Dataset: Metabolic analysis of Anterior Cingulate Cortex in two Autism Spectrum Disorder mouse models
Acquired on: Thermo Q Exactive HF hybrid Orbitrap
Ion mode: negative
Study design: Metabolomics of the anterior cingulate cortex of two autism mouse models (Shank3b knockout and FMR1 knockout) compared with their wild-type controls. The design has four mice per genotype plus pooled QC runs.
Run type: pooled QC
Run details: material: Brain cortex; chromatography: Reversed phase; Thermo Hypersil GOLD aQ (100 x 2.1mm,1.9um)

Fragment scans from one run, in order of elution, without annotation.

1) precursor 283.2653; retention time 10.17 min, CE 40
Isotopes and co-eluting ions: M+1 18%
70.816; I=11
283.265; I=999

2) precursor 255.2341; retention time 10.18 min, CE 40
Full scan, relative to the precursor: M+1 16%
255.148; I=6
255.234; I=999
255.301; I=11

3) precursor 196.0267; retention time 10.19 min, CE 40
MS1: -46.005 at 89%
132.013; I=999
133.010; I=686
176.021; I=580

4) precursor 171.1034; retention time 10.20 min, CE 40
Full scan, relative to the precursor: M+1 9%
127.113; I=98
171.103; I=999

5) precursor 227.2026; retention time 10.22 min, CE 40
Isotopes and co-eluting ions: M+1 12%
64.452; I=36
227.202; I=999

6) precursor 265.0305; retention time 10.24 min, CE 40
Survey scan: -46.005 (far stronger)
76.936; I=148
107.089; I=131
131.014; I=256
133.009; I=999
142.926; I=330
220.904; I=154
221.024; I=263
247.019; I=215
265.033; I=314

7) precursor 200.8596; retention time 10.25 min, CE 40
59.014; I=65
99.926; I=999
100.926; I=33
200.860; I=715

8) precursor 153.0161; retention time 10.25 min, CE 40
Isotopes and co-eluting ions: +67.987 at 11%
79.364; I=62
85.402; I=62
133.010; I=999
146.106; I=50
153.017; I=197

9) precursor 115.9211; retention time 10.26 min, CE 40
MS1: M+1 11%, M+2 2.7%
99.926; I=401
115.921; I=999

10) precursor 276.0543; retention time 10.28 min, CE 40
52.954; I=198
130.018; I=917
131.014; I=999
145.030; I=375
232.047; I=360
236.822; I=187
266.907; I=237
276.055; I=409

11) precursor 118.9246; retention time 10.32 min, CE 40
69.076; I=6
99.926; I=21
101.925; I=54
118.925; I=999

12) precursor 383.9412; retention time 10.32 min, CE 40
59.014; I=999
62.890; I=208
159.191; I=218
174.137; I=251
207.979; I=343
235.974; I=482

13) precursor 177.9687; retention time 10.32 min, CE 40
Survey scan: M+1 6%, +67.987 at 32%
59.014; I=999
90.924; I=44

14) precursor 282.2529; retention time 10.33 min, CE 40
59.907; I=110
85.938; I=137
101.131; I=163
116.929; I=155
152.116; I=137
166.043; I=103
282.253; I=999

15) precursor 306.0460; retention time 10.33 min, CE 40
118.120; I=222
131.014; I=342
174.025; I=999
175.022; I=566
184.197; I=291
210.883; I=270
288.036; I=704

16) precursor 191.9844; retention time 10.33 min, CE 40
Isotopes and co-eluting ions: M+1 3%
59.014; I=999
107.926; I=32

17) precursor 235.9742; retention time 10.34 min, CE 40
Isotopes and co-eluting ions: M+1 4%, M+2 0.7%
59.014; I=999
191.985; I=74
235.974; I=44

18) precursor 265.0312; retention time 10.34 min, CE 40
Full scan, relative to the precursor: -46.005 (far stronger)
86.984; I=110
126.061; I=105
131.014; I=228
132.983; I=105
133.009; I=999
142.925; I=297
221.023; I=173
246.829; I=92
250.736; I=111
265.033; I=234

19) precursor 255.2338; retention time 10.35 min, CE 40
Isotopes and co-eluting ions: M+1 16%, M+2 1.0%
255.150; I=9
255.234; I=999
255.298; I=14

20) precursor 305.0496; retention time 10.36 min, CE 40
67.944; I=313
173.027; I=414
174.023; I=989
177.139; I=329
287.039; I=999
302.275; I=354

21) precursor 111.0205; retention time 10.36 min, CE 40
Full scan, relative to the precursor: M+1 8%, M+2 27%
61.944; I=245
111.021; I=999

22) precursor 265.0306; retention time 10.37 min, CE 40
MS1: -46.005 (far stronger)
103.894; I=149
131.014; I=278
133.009; I=999
142.926; I=484
172.948; I=138
221.024; I=309
265.033; I=210

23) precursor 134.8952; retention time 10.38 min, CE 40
99.926; I=51
134.895; I=999

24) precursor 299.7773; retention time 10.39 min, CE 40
58.060; I=155
102.992; I=167
199.852; I=999
299.777; I=481

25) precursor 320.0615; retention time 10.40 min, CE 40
106.992; I=999
117.874; I=997
139.989; I=983
299.306; I=996

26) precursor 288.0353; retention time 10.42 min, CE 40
73.893; I=350
100.042; I=443
105.860; I=422
149.119; I=474
288.037; I=999

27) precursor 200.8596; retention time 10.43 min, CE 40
59.014; I=58
99.926; I=999
100.926; I=39
200.860; I=697

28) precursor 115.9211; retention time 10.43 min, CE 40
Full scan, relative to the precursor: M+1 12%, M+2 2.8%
99.926; I=394
115.921; I=999

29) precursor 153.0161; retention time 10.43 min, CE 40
51.645; I=46
54.809; I=48
66.277; I=63
90.212; I=66
133.010; I=999
138.595; I=53
145.967; I=55
153.016; I=195

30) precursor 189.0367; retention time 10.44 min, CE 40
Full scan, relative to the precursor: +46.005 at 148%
99.926; I=999
126.929; I=911
172.954; I=691

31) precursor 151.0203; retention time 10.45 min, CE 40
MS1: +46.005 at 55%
69.995; I=89
118.900; I=201
131.014; I=999
132.013; I=337
136.017; I=345

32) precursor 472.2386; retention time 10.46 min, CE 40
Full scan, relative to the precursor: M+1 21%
74.661; I=774
99.389; I=999
140.954; I=862
213.354; I=922

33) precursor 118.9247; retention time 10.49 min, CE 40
80.966; I=6
99.926; I=24
101.925; I=46
118.925; I=999

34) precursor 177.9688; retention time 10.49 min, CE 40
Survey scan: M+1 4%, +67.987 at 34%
59.014; I=999
91.932; I=50
150.934; I=42

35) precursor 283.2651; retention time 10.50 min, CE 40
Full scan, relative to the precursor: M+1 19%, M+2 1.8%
283.154; I=6
283.191; I=12
283.206; I=5
283.265; I=999

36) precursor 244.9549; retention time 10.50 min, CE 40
142.925; I=999
143.926; I=73
244.955; I=490

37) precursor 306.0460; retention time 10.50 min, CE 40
67.992; I=199
100.075; I=210
101.135; I=202
130.018; I=283
131.013; I=253
174.024; I=994
175.021; I=839
262.037; I=240
288.035; I=999
306.046; I=321

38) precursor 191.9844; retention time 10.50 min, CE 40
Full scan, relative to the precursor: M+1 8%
59.014; I=999
107.926; I=50
157.133; I=30

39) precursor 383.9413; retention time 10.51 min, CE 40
57.028; I=192
59.014; I=999
59.022; I=175
235.975; I=316

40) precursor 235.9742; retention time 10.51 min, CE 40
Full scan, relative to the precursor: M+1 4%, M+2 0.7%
59.014; I=999
191.985; I=80
235.974; I=51

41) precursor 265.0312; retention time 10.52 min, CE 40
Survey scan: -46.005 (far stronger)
102.869; I=128
133.010; I=999
142.926; I=470
220.901; I=140
221.024; I=148
265.032; I=252

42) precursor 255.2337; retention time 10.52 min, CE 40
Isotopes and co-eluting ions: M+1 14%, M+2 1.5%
255.152; I=7
255.234; I=999
255.299; I=14

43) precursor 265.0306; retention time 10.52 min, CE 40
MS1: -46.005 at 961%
102.882; I=104
131.015; I=254
133.010; I=999
142.926; I=519
221.024; I=151
231.766; I=117
260.814; I=127
265.032; I=306

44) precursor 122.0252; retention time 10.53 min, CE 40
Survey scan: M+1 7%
66.035; I=400
94.030; I=999
122.025; I=708

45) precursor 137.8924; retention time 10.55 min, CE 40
69.727; I=118
78.915; I=109
79.211; I=113
86.816; I=119
108.570; I=123
137.892; I=999

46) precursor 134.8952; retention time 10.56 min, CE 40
99.926; I=61
134.895; I=999

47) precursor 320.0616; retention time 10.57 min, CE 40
50.612; I=790
79.930; I=902
106.041; I=999
126.306; I=899
129.410; I=881

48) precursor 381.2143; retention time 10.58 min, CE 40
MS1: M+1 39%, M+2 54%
58.967; I=329
59.014; I=999
115.998; I=334
187.213; I=362
336.930; I=390

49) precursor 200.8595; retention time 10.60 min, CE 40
59.014; I=56
99.926; I=999
100.926; I=37
200.860; I=692

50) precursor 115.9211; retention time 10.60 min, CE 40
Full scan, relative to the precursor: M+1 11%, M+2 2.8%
99.926; I=393
115.921; I=999

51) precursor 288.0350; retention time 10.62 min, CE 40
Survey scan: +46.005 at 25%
59.014; I=355
142.925; I=348
166.898; I=220
279.145; I=242
288.036; I=999
